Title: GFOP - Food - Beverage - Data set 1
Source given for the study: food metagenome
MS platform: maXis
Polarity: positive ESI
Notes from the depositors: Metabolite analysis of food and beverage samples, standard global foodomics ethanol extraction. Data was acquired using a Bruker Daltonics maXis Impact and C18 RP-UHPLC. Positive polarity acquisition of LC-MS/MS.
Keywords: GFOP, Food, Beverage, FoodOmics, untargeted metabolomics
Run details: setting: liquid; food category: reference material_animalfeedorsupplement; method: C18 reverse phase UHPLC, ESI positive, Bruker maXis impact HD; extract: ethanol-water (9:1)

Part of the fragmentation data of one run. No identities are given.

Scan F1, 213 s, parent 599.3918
mz;Intensity
102.091;0.444
123.117;0.164
128.106;0.060
159.062;0.043
184.168;0.066
202.100;0.047
216.124;0.296
298.203;0.188
311.073;0.043
385.267;0.220
386.268;0.059
416.228;0.090
567.362;0.054
599.390;1.000

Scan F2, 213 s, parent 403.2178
mz;Intensity
116.962;0.089
128.971;0.064
129.020;0.079
131.001;0.075
134.972;0.129
146.977;0.168
156.990;0.078
164.986;1.000
188.001;0.080
327.160;0.084
329.179;0.062
347.195;0.183
365.200;0.082
373.964;0.062
393.973;0.084
403.212;0.143

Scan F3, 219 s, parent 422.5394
mz;Intensity
112.991;0.117
131.003;1.000
149.012;0.713
165.055;0.293
167.024;0.542
357.209;0.100
365.193;0.130

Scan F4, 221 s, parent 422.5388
mz;Intensity
131.000;0.871
134.997;0.115
149.014;1.000
164.986;0.158
166.986;0.162
167.021;0.382
269.938;0.114
375.222;0.111
393.979;0.118

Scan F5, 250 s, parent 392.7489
mz;Intensity
89.059;0.189
149.020;1.000
214.251;0.419
281.173;0.261
309.148;0.220
327.161;0.203
329.177;0.279
347.189;0.470

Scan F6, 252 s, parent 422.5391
mz;Intensity
112.993;0.168
131.003;0.905
133.082;0.147
149.014;1.000
150.026;0.140
164.989;0.269
167.022;0.472
177.111;0.148
365.197;0.230

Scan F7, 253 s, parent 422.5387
mz;Intensity
112.992;0.180
124.083;0.163
131.000;1.000
133.087;0.355
149.012;0.692
164.985;0.217
167.023;0.366
185.081;0.172
365.193;0.234
415.966;0.215

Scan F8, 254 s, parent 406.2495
mz;Intensity
90.950;0.083
116.962;0.184
120.959;0.088
129.018;0.144
134.976;0.125
146.971;0.106
162.966;0.093
164.985;1.000
182.998;0.076
186.967;0.089
188.004;0.153
247.935;0.089
287.940;0.072
289.939;0.078
329.956;0.082
393.970;0.094

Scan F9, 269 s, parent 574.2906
mz;Intensity
123.117;0.315
145.051;0.067
149.013;0.085
159.065;0.394
164.985;0.122
166.981;0.056
169.019;0.054
176.090;0.065
202.108;0.161
216.124;1.000
217.128;0.150
242.140;0.072
320.131;0.065
326.195;0.070
360.165;0.743
361.167;0.158
362.175;0.069
373.199;0.268
386.179;0.063
393.298;0.116
572.023;0.084
574.291;0.293

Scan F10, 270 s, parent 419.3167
mz;Intensity
131.001;0.574
149.020;1.000
167.022;0.095
172.118;0.108
287.946;0.086

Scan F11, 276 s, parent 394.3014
mz;Intensity
149.021;0.130
164.980;0.113
184.948;0.144
231.032;0.137
247.089;0.128
281.173;0.315
305.070;0.112
327.166;0.199
330.177;0.127
347.191;0.354
394.302;1.000

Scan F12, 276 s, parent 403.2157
mz;Intensity
108.975;0.048
116.965;0.247
129.018;0.128
134.975;0.133
139.004;0.092
144.962;0.080
146.974;0.140
164.984;1.000
166.988;0.050
188.000;0.110
325.148;0.061
327.156;0.109
329.172;0.068
331.951;0.078
347.183;0.172
391.968;0.053
403.216;0.149

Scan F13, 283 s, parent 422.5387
mz;Intensity
116.989;0.101
131.002;1.000
149.014;0.638
150.035;0.128
164.982;0.176
167.022;0.433
357.210;0.127

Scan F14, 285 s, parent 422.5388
mz;Intensity
131.002;0.752
149.015;1.000
164.985;0.167
167.022;0.536
365.182;0.101
377.012;0.124

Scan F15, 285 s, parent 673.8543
mz;Intensity
70.067;0.125
116.071;0.105
133.086;0.075
151.012;0.057
183.150;0.491
184.149;0.060
195.078;0.097
211.145;0.087
212.103;0.116
213.123;1.000
214.127;0.121
293.118;0.068
325.190;0.054
326.170;0.531
327.176;0.112
372.152;0.433
373.167;0.128
393.297;0.085
411.260;0.182
423.221;0.119
424.221;0.183
425.225;0.072
439.258;0.184
440.260;0.049
457.248;0.129
485.241;0.095
536.307;0.051
537.306;0.053
650.343;0.107
651.368;0.048

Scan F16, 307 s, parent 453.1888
mz;Intensity
149.018;0.059
164.988;0.092
167.021;0.062
393.299;0.050
453.188;1.000

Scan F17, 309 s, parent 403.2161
mz;Intensity
90.948;0.054
100.970;0.053
116.963;0.197
129.015;0.053
134.974;0.100
139.002;0.076
146.975;0.171
150.984;0.058
162.990;0.125
164.985;1.000
165.989;0.057
166.987;0.069
174.982;0.074
188.002;0.138
218.990;0.061
237.009;0.077
246.922;0.068
289.940;0.058
290.933;0.053
327.159;0.129
329.179;0.068
330.181;0.058
331.950;0.073
351.958;0.052
391.976;0.053
393.973;0.138

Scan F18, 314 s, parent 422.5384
mz;Intensity
98.976;0.116
112.992;0.168
131.003;0.785
149.015;1.000
150.026;0.131
166.979;0.098
167.022;0.226
375.220;0.155
377.018;0.084
395.946;0.092

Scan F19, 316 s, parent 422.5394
mz;Intensity
98.977;0.140
131.004;0.844
134.996;0.131
149.014;1.000
151.010;0.121
164.984;0.206
167.024;0.160
355.196;0.140
365.194;0.129
393.977;0.111
415.977;0.102

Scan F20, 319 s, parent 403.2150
mz;Intensity
108.961;0.065
116.964;0.163
129.021;0.105
132.962;0.068
134.974;0.283
146.975;0.201
149.008;0.088
162.977;0.062
164.952;0.078
164.985;1.000
166.989;0.054
182.949;0.062
184.950;0.089
187.999;0.179
245.943;0.051
329.173;0.068
331.954;0.082
347.188;0.070
352.934;0.049
373.961;0.071
391.978;0.066
393.972;0.141
403.216;0.083

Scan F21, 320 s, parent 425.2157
mz;Intensity
112.989;0.309
131.002;0.945
149.014;1.000
164.986;0.384
167.024;0.473
185.000;0.190
331.947;0.333
346.164;0.170
413.976;0.222
425.211;0.231

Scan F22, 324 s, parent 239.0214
mz;Intensity
72.939;0.050
91.056;0.031
100.971;0.048
105.037;0.026
108.082;0.035
109.067;0.078
116.964;0.251
119.086;0.053
129.974;0.038
132.957;0.036
134.974;0.143
136.111;0.208
137.094;0.038
137.117;0.039
138.095;0.026
146.973;0.136
148.076;0.202
149.081;0.053
150.127;0.057
152.982;0.040
164.955;0.034
164.985;0.576
165.990;0.090
166.988;0.034
174.979;0.037
176.986;0.031
178.123;1.000
179.126;0.078

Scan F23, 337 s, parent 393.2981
mz;Intensity
149.022;0.218
281.170;0.106
299.096;0.063
317.107;0.055
325.141;0.057
327.160;0.066
329.176;0.057
347.188;0.130
393.296;1.000

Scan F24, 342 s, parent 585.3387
mz;Intensity
123.117;0.410
159.065;0.127
164.988;0.082
166.979;0.059
176.092;0.069
202.109;0.233
216.122;1.000
217.127;0.155
242.140;0.067
298.200;0.055
324.214;0.144
331.182;0.050
371.218;0.550
372.224;0.109
393.295;0.055
397.241;0.048
558.011;0.123
585.337;0.567

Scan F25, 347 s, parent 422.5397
mz;Intensity
98.976;0.160
131.002;0.837
149.012;1.000
150.025;0.149
164.984;0.190
167.027;0.211
331.961;0.146
355.196;0.160
357.213;0.137
375.222;0.152
393.971;0.134

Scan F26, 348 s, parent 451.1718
mz;Intensity
131.001;0.043
133.064;0.074
134.069;0.039
167.023;0.043
451.173;1.000

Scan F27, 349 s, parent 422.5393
mz;Intensity
131.001;0.671
149.013;1.000
150.019;0.115
164.986;0.201
167.023;0.369
357.209;0.129
393.243;0.095
413.976;0.106

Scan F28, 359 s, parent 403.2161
mz;Intensity
116.940;0.056
116.964;0.206
129.011;0.054
132.959;0.059
132.977;0.053
134.973;0.218
144.960;0.095
146.974;0.171
162.987;0.065
164.984;1.000
166.986;0.095
174.981;0.057
175.004;0.049
184.953;0.050
188.002;0.113
245.938;0.071
267.945;0.077
269.934;0.055
274.939;0.052
289.951;0.051
309.949;0.052
327.158;0.063
329.177;0.121
331.959;0.093
347.190;0.157
353.957;0.073
354.943;0.053
373.953;0.056
393.972;0.186
403.214;0.080

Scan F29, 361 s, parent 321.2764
mz;Intensity
127.073;0.081
131.002;0.034
133.066;0.041
149.017;0.038
164.985;0.086
199.009;0.032
209.150;1.000
210.154;0.105
229.020;0.030
245.046;0.049
321.276;0.189

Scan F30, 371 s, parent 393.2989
mz;Intensity
149.022;0.188
164.985;0.061
281.175;0.118
301.147;0.055
327.161;0.100
329.175;0.062
347.188;0.163
348.195;0.052
393.295;1.000
